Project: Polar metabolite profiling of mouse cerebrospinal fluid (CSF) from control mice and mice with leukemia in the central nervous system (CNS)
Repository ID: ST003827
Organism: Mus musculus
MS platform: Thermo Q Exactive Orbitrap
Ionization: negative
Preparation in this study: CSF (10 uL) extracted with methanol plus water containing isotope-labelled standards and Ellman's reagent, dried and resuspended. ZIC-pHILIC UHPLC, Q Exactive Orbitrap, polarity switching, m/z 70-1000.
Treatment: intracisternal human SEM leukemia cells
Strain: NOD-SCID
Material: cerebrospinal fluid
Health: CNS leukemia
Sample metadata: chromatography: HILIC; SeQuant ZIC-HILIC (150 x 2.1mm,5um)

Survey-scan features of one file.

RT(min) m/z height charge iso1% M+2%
9.46 189.004 6.8e5 - - -
9.46 108.046 6.4e5 - - -
9.46 174.962 6.2e5 - - -
9.46 191.029 5.5e5 - - -
9.46 346.047 5.0e5 - - -
9.46 411.079 4.9e5 - - -
9.48 233.030 9.9e5 - - -
9.48 381.094 5.6e5 - - -
9.49 80.965 1.7e6 - - -
9.49 423.079 1.3e6 - - -
9.49 139.051 6.0e5 - - -
9.49 138.056 5.6e5 - - -
9.49 203.056 5.6e5 - - -
9.49 258.986 5.4e5 - - -
9.49 394.064 4.8e5 - - -
9.49 253.002 4.8e5 - - -
9.51 135.056 4.5e6 - - -
9.51 200.057 2.7e6 - - -
9.51 187.025 2.7e6 - - -
9.51 380.092 2.6e6 - - -
9.51 153.067 2.1e6 - - -
9.51 226.036 1.2e6 - - -
9.51 122.025 1.1e6 - - -
9.51 324.066 6.6e5 - - -
9.51 186.041 5.5e5 - - -
9.51 411.104 4.8e5 - - -
9.51 174.041 4.7e5 - - -
9.54 225.100 1.5e6 - - -
9.54 152.035 1.1e6 - - -
9.54 391.089 1.0e6 - - -
9.54 393.049 9.0e5 - - -
9.54 197.977 8.9e5 - - -
9.54 212.057 6.3e5 - - -
9.54 273.073 5.3e5 - - -
9.54 227.068 4.7e5 - - -
9.56 385.063 3.8e6 - - -
9.56 345.058 3.6e6 1 18 -
9.56 327.047 1.8e6 - - -
9.56 255.062 7.0e5 - - -
9.57 123.056 4.0e6 - - -
9.57 213.982 2.3e6 - - -
9.57 563.986 1.5e6 - - -
9.57 135.035 9.3e5 - - -
9.57 182.046 8.7e5 - - -
9.57 275.022 7.5e5 - - -
9.57 382.025 5.7e5 1 42 -
9.57 348.058 4.7e5 - - -
9.59 229.977 4.9e6 - - -
9.59 406.009 2.1e6 - - -
9.59 329.052 1.9e6 1 16 -
9.59 211.025 9.5e5 - - -
9.59 188.057 8.7e5 - - -
9.59 185.987 8.0e5 - - -
9.59 453.101 6.7e5 - - -
9.59 386.066 6.5e5 1 38 -
9.59 337.078 5.8e5 - - -
9.59 218.067 5.2e5 - - -
9.59 125.995 4.7e5 - - -
9.62 182.010 4.6e6 1 11 -
9.62 138.020 2.6e6 - - -
9.62 169.014 2.5e6 - - -
9.62 383.064 1.7e6 1 7 -
9.62 171.030 1.4e6 - - -
9.62 332.031 1.3e6 - - -
9.62 153.019 1.2e6 - - -
9.62 271.987 7.8e5 - - -
9.62 228.052 7.4e5 - - -
9.62 131.024 5.9e5 - - -
9.62 148.994 4.7e5 - - -
9.64 333.028 5.1e6 1 12 -
9.64 291.072 4.5e6 - - -
9.64 422.004 1.9e6 - - -
9.64 243.015 1.6e6 - - -
9.64 463.054 1.2e6 - - -
9.64 350.042 1.0e6 - - -
9.64 337.089 4.9e5 - - -
9.65 351.038 4.0e6 1 12 -
9.65 151.051 1.5e6 - - -
9.65 309.019 1.4e6 - - -
9.65 183.030 9.9e5 - - -
9.65 255.015 9.4e5 - - -
9.65 380.052 6.3e5 - - -
9.65 117.037 6.0e5 - - -
9.65 464.073 5.1e5 - - -
9.65 324.094 4.9e5 - - -
9.67 279.053 1.3e6 - - -
9.67 257.982 1.2e6 - - -
9.67 364.992 1.2e6 - - -
9.67 307.989 6.1e5 - - -
9.67 350.976 5.6e5 - - -
9.67 426.938 5.4e5 - - -
9.67 259.985 4.9e5 - - -
9.67 586.993 4.9e5 - - -
9.67 177.041 1.8e6 - - -
9.67 396.999 1.3e6 - - -
9.67 292.076 5.2e5 - - -
9.67 133.041 5.1e5 - - -
9.67 129.024 5.1e5 - - -
9.70 74.025 3.5e6 - - -
9.70 292.068 2.7e6 1 17 -
9.70 427.054 2.6e6 - - -
9.70 419.068 2.0e6 1 16 -
9.70 257.031 1.3e6 - - -
9.70 271.046 1.2e6 - - -
9.70 589.027 1.0e6 1 14 -
9.70 135.035 9.1e5 - - -
9.70 197.977 9.0e5 - - -
9.70 382.101 8.0e5 - - -
9.70 315.036 7.3e5 - - -
9.70 523.075 7.0e5 - - -
9.70 244.046 6.2e5 - - -
9.70 483.080 4.6e5 - - -
9.72 408.048 2.5e6 - - -
9.72 381.049 2.3e6 - - -
9.72 259.046 1.6e6 - - -
9.72 397.044 9.7e5 - - -
9.72 495.081 6.9e5 - - -
9.72 426.058 5.6e5 - - -
9.73 401.058 5.0e6 1 16 -
9.73 104.035 3.4e6 - - -
9.73 174.077 2.9e6 - - -
9.73 108.042 9.5e5 - - -
9.73 295.067 8.3e5 - - -
9.73 435.060 8.0e5 - - -
9.73 278.052 7.3e5 - - -
9.73 322.050 4.9e5 - - -
9.73 352.058 4.9e5 - - -
9.73 129.014 4.8e5 - - -
9.75 317.052 8.4e5 - - -
9.75 135.025 7.7e5 - - -
9.75 314.052 6.2e5 - - -
9.75 214.049 5.6e5 - - -
9.75 305.071 4.7e5 - - -
9.78 321.047 4.2e6 - - -
9.78 219.051 1.4e6 - - -
9.78 166.051 7.1e5 - - -
9.78 395.028 6.9e5 - - -
9.78 341.955 6.2e5 - - -
9.80 405.068 4.1e6 - - -
9.81 304.068 2.8e6 - - -
9.81 197.978 1.0e6 - - -
9.81 186.077 7.9e5 - - -
9.81 297.883 7.7e5 - - -
9.81 389.073 7.2e5 - - -
9.81 147.056 6.7e5 - - -
9.81 156.030 5.0e5 - - -
9.83 339.960 5.3e6 1 16 -
9.83 121.041 2.1e6 - - -
9.83 137.036 7.7e5 - - -
9.83 207.051 6.3e5 - - -
9.86 273.025 4.9e6 1 13 -
9.86 174.041 4.8e6 - - -
9.86 146.046 4.2e6 - - -
9.86 152.060 3.0e6 - - -
9.86 229.035 2.4e6 - - -
9.86 301.057 1.6e6 1 6 -
9.86 174.088 1.4e6 - - -
9.86 131.083 1.2e6 - - -
9.86 251.041 8.4e5 - - -
9.86 322.078 7.6e5 - - -
9.86 206.031 6.2e5 - - -
9.86 155.018 4.7e5 - - -
9.88 295.885 8.7e5 - - -
9.89 134.046 2.6e6 - - -
9.89 185.009 8.8e5 - - -
9.89 197.979 7.6e5 - - -
9.91 333.047 4.2e6 - - -
9.91 249.062 2.3e6 1 11 -
9.91 356.993 1.1e6 1 6 -
9.91 192.051 5.5e5 - - -
9.94 352.998 3.3e6 1 12 56
9.94 239.115 3.2e6 1 14 -
9.94 257.982 2.3e6 - - -
9.94 493.065 1.4e6 - - -
9.94 131.035 1.2e6 - - -
9.94 152.989 1.1e6 - - -
9.94 232.046 1.0e6 - - -
9.94 316.068 9.6e5 - - -
9.94 279.053 8.5e5 - - -
9.94 397.964 6.6e5 - - -
9.94 505.065 6.3e5 - - -
9.94 259.985 5.9e5 - - -
9.94 431.047 5.0e5 - - -
9.94 394.992 4.9e5 - - -
9.96 446.063 7.9e5 - - -
9.97 193.035 5.1e6 - - -
9.97 201.041 4.3e6 1 11 -
9.97 447.059 3.3e6 - - -
9.97 278.060 1.6e6 - - -
9.97 492.078 1.5e6 1 19 -
9.97 377.018 1.4e6 - - -
9.97 361.023 9.6e5 - - -
9.97 381.105 7.6e5 - - -
9.97 294.994 7.3e5 - - -
9.97 475.054 5.4e5 - - -
9.97 139.051 5.4e5 - - -
9.97 478.074 5.1e5 - - -
9.97 180.030 4.8e5 - - -
9.97 337.049 4.8e5 - - -
9.99 405.029 1.9e6 1 21 -
